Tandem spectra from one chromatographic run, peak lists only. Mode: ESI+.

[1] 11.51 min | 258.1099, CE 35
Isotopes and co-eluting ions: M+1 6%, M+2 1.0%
Mass	Height
103.9862	999

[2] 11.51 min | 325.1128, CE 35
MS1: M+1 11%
Mass	Height
126.8437	49
144.9309	172
162.9230	690
252.8531	74
268.1482	999
269.2352	683
271.0306	79
288.8809	175
306.7422	197

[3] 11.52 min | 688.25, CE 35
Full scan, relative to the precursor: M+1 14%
Mass	Height
305.0274	800
343.1415	158
343.8413	281
344.7202	96
345.9618	176
365.2413	999
407.2534	108
461.3661	487
505.3893	249
509.2854	142
519.0127	88
527.3223	757
599.2389	116
629.4649	738
652.0568	603
667.5740	260
669.4108	680
670.1113	71
671.2693	507

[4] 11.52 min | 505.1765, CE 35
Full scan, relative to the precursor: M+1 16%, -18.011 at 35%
Mass	Height
162.9368	227
187.1996	71
253.9141	90
271.0175	54
288.8869	240
306.9011	190
324.8127	999
343.1491	88
401.3429	45
486.3139	266
487.0164	553

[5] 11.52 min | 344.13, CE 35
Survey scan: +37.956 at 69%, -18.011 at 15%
Mass	Height
163.9244	56
180.7811	52
325.8618	999

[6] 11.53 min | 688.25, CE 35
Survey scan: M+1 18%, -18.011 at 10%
Mass	Height
241.9553	67
345.2712	198
365.0341	319
465.3890	137
471.0902	291
507.1796	195
513.8618	210
527.2944	804
569.3285	360
598.0726	97
629.4571	999
652.3135	283
670.1021	219
671.3013	202

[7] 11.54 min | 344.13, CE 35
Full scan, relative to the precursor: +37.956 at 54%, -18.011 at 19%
Mass	Height
145.9065	328
307.8010	90
325.2507	158
325.9635	999

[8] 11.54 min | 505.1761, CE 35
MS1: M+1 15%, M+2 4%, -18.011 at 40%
Mass	Height
162.9559	114
257.9667	84
271.1559	46
306.2143	64
324.7926	440
343.0122	250
486.0458	140
486.8367	999

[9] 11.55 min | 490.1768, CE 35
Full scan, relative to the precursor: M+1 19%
Mass	Height
147.9100	999
162.9820	48
343.0758	109

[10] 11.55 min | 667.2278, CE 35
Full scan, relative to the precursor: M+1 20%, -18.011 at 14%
Mass	Height
325.0557	689
344.8730	532
470.7936	546
488.1085	162
488.9963	590
609.8065	241
650.4109	999
651.1489	400

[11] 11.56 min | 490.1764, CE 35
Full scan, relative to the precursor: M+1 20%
Mass	Height
148.0125	999
296.3169	53

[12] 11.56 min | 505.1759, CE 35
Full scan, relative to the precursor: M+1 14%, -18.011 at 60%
Mass	Height
271.0087	44
325.0734	885
486.9635	999

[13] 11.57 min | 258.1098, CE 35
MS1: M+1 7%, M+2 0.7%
Mass	Height
103.9744	639
105.0170	999

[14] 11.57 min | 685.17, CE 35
Mass	Height
486.9812	999
640.1779	236
667.0539	235

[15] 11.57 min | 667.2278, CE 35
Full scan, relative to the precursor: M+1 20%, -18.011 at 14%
Mass	Height
339.0828	275
345.1230	724
650.3784	999
651.4186	715

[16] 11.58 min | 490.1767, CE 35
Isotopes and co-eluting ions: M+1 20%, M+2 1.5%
Mass	Height
324.8786	999

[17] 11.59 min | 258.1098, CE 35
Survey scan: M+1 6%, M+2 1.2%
Mass	Height
103.9889	687
105.0374	999

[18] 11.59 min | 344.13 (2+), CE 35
Mass	Height
162.9494	127
163.9494	78
180.7614	58
271.5970	94
325.9002	999

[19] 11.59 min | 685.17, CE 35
Mass	Height
325.2862	125
342.9608	999
486.8879	260
649.2448	173
666.9988	306

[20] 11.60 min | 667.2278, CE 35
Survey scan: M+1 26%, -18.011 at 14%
Mass	Height
324.3920	94
325.0014	451
326.9226	191
488.2134	736
650.9077	999

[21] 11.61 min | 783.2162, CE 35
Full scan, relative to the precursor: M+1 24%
Mass	Height
243.1750	999
678.4788	624

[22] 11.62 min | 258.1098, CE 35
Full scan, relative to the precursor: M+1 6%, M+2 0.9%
Mass	Height
103.9717	566
104.9649	999

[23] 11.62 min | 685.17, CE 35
Mass	Height
324.0607	418
486.8445	359
648.7934	999
667.1959	249

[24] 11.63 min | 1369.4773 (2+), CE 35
Mass	Height
1808.9237	141
1835.1125	666
1884.9661	480
1904.5847	168
1905.8634	254
1938.3217	312
1943.5919	240
1947.7125	204
1954.7208	171
1957.6561	139
1960.5219	177
1963.6124	140
1967.8387	599
1971.9301	141
1975.1127	139
1975.8171	499
1979.6096	369
1981.2755	635
1983.3129	377
1984.0544	659
1985.7272	672
1988.6276	174
1989.6888	600
1992.7762	283
1993.8655	999
1994.6449	424
1997.5143	654
1999.2889	225

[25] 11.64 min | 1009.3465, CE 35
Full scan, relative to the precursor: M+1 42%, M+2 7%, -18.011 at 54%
Mass	Height
493.0977	776
590.3389	627
819.8757	999

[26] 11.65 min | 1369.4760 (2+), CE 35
Mass	Height
1832.6189	62
1863.5570	100
1869.8943	64
1884.2062	114
1889.8607	83
1896.3705	99
1911.9069	81
1915.7742	83
1934.1151	112
1943.2828	412
1946.3229	596
1952.9813	468
1957.5499	999
1961.0237	130
1961.6447	173
1963.7533	104
1966.3392	195
1971.6825	66
1973.5643	200
1974.7229	63
1976.9749	177
1978.5294	291
1984.3409	243
1988.3278	91
1994.2618	83
1995.1920	113
1996.3860	106
1999.6432	440

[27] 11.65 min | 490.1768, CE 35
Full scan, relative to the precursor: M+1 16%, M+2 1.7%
Mass	Height
148.0391	999
148.9958	641
208.8979	42
325.7045	97
342.8025	122
394.3554	51

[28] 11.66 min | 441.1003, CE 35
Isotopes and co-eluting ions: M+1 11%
Mass	Height
240.0886	267
258.1642	84
287.2089	109
324.9374	194
342.8993	999
423.0293	67

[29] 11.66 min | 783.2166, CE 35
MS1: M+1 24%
Mass	Height
782.7950	999

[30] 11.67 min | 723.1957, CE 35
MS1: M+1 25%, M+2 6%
Mass	Height
381.2574	999
548.4202	100
705.1873	54

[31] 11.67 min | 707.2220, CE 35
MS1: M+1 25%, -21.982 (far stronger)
Mass	Height
365.2934	999

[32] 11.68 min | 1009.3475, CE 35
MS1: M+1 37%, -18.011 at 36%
Mass	Height
726.6134	999

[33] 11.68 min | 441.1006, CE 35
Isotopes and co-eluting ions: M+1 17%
Mass	Height
162.9913	178
184.1497	80
240.0979	570
258.1605	296
286.9625	656
324.7776	191
342.8929	999

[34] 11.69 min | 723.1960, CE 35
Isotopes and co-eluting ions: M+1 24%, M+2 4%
Mass	Height
270.1281	48
381.2228	999
393.8647	92
537.2009	75
625.1782	83

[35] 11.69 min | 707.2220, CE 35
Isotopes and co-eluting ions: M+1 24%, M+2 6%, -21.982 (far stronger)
Mass	Height
365.1837	999

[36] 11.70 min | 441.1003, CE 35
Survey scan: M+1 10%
Mass	Height
163.1006	62
240.1518	270
287.2717	57
324.3392	79
324.9400	245
342.3680	210
343.0493	999

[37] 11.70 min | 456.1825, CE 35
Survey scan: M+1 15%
Mass	Height
437.9925	999

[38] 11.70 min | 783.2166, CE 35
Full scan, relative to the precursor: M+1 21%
Mass	Height
570.6050	999

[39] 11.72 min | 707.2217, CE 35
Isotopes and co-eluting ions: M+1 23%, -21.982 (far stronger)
Mass	Height
365.2904	999

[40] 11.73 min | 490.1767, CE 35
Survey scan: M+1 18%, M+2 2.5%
Mass	Height
148.0143	999
148.9532	396
163.0444	62
325.3704	110
326.1877	49
343.7130	51

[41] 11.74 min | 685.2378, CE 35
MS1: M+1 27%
Mass	Height
325.0607	197
342.9661	999
487.1179	132
505.0202	311
648.9194	249
666.3660	253
667.0193	427

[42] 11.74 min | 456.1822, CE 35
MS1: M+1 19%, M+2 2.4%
Mass	Height
277.1023	999
397.0501	740

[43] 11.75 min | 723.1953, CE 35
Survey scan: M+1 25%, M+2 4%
Mass	Height
320.0157	191
324.7016	999
381.0296	510
382.0940	636

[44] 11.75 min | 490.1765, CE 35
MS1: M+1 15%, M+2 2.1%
Mass	Height
148.1089	999
149.0434	718
162.8622	93
196.7968	91
324.9643	57
326.0169	152
338.6810	144
342.8995	132
344.1931	404
472.0142	59

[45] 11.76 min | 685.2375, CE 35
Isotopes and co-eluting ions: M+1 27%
Mass	Height
264.7693	77
306.7375	46
325.1630	174
342.9286	692
486.9027	389
505.1678	70
648.4052	162
649.0731	176
666.7728	999
667.3941	45

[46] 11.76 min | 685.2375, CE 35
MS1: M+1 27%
Mass	Height
325.1021	143
342.8969	177
486.9616	79
504.6588	141
648.8804	419
667.0180	999

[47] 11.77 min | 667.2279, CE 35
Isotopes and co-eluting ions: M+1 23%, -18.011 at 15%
Mass	Height
325.2528	110
342.9909	124
486.8969	675
505.1201	452
648.7962	999

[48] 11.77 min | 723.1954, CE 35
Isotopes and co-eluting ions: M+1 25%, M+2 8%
Mass	Height
511.5817	999

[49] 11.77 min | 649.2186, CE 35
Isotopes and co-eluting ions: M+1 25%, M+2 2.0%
Mass	Height
272.0219	274
289.2625	72
289.9583	41
325.0927	960
325.9503	498
333.0198	77
342.7489	74
385.7781	60
440.1038	70
450.4807	47
487.0953	568
487.9221	999
632.3116	170

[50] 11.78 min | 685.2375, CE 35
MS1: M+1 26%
Mass	Height
324.9308	378
342.9840	999
449.4611	126
487.2102	83
504.8167	431
521.9089	49
648.8533	502
666.6939	412
667.3669	74

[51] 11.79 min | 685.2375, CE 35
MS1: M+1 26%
Mass	Height
324.8995	162
342.9544	436
486.7835	137
504.9644	147
648.3192	48
649.0514	258
666.3331	200
666.9916	999

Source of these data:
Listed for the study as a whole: food metagenome, blank sample
Acquired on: LTQ-FT (Thermo Fisher Scientific)
Sample: organism: food metagenome; food: Liquid milk
Project: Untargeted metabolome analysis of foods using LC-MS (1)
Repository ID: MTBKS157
